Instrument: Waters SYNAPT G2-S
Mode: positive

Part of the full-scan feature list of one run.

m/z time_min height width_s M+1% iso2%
663.4516 1.27 7.7e5 17 43 -
721.5046 1.27 4.8e5 14 44 -
701.4074 1.27 3.0e5 22 - -
119.0857 1.35 5.9e4 14 - -
414.9639 1.35 5.0e4 14 - -
430.2422 1.35 4.2e4 17 - -
301.2159 1.35 2.4e4 14 - -
311.2362 1.35 1.4e4 18 - -
479.2761 1.35 1.4e4 17 - -
523.3008 1.35 1.3e4 25 - -
849.5043 1.41 2.3e5 21 - -
133.0861 1.41 1.7e4 17 - -
567.3254 1.41 1.4e4 30 - -
283.1741 1.41 1.4e4 21 - -
177.1123 1.41 1.3e4 21 - -
783.4961 1.41 1.2e4 35 - -
421.3100 1.41 1.2e4 21 - -
387.2880 1.50 6.8e4 16 - -
445.2908 1.50 2.3e4 30 - -
444.3822 1.50 2.2e4 12 - -
437.3041 1.50 1.6e4 18 - -
309.2206 1.50 1.5e4 26 - -
443.3131 1.50 1.3e4 16 - -
271.0598 1.56 5.4e4 12 - -
332.3306 1.62 1.3e5 16 - -
360.3618 1.62 4.0e4 16 - -
304.2989 1.70 8.7e4 18 19 -
833.5858 1.77 1.2e6 18 - -
255.0650 1.77 7.9e4 14 - -
393.3140 1.77 2.3e4 18 - -
411.3244 1.77 2.1e4 23 35 -
397.3086 1.77 1.7e4 27 - -
623.5007 1.85 6.5e4 27 - -
413.3390 1.85 1.5e4 13 - -
184.0735 1.92 5.3e5 14 - -
353.2468 1.92 1.4e5 30 24 -
494.2553 1.92 4.6e4 13 - -
371.2573 1.92 4.4e4 22 25 -
467.2830 1.92 3.3e4 30 - -
385.2727 1.92 2.3e4 14 - -
599.5012 1.92 2.0e4 27 - -
478.2946 1.92 1.9e4 22 30 -
399.3244 1.92 1.8e4 14 - -
504.3074 1.92 1.5e4 14 - -
201.1639 1.92 1.4e4 27 - -
307.2415 2.00 2.3e4 39 - -
498.2859 2.06 9.9e5 30 26 7
497.3032 2.06 1.2e5 26 - -
452.2785 2.06 3.2e4 21 26 -
516.3145 2.06 2.4e4 26 41 -
325.2521 2.06 2.1e4 39 - -
288.1260 2.06 1.4e4 30 - -
476.2812 2.06 1.3e4 30 - -
373.2726 2.06 1.2e4 21 - -
480.2766 2.13 6.1e6 26 32 9
355.2623 2.13 3.1e5 26 22 3
450.2659 2.13 1.9e5 26 25 -
126.0220 2.13 1.4e5 26 3 4
462.3558 2.13 1.2e5 16 - -
309.2571 2.13 3.5e4 26 24 -
223.1479 2.13 3.3e4 26 19 -
314.1418 2.13 2.5e4 26 21 -
161.1324 2.13 2.4e4 26 13 -
300.1257 2.13 2.0e4 26 20 -
168.0810 2.13 1.5e4 26 - -
181.1011 2.13 1.4e4 26 - -
147.1168 2.13 1.2e4 30 - -
496.2713 2.21 1.6e6 34 28 -
478.2606 2.21 9.8e5 34 26 -
460.2502 2.21 5.7e5 34 26 -
335.2363 2.21 1.9e5 34 23 -
317.2257 2.21 4.7e4 30 24 -
235.1480 2.21 1.9e4 30 22 -
378.1724 2.21 1.2e4 25 26 -
552.2370 2.27 5.8e5 21 26 -
536.2613 2.27 1.2e5 21 27 -
514.2822 2.27 7.1e4 30 25 -
572.3342 2.27 5.2e4 25 35 -
806.5667 2.36 4.1e5 56 46 25
782.5665 2.36 3.1e5 53 42 -
780.5507 2.36 1.1e5 53 44 -
590.1925 2.36 4.7e4 23 27 -
574.2178 2.36 3.2e4 23 29 -
267.1448 2.36 2.9e4 26 13 -
608.3822 2.36 1.6e4 21 33 -
564.3564 2.36 1.3e4 21 31 -
123.0553 2.42 8.5e4 35 6 -
250.0931 2.42 8.4e4 26 11 -
136.0618 2.42 7.3e4 26 7 -
410.1796 2.42 3.2e4 21 25 -
476.2446 2.42 2.9e4 25 29 -
786.5946 2.42 2.5e4 60 - -
394.1484 2.42 1.8e4 18 - -
534.2269 2.42 1.7e4 44 32 -
550.2211 2.42 1.6e4 21 - -
696.4343 2.42 1.6e4 18 - -
740.4611 2.42 1.4e4 21 32 -
304.2993 2.42 1.4e4 43 23 -
632.4017 2.42 1.3e4 30 41 -
513.2971 2.50 7.2e4 35 25 -
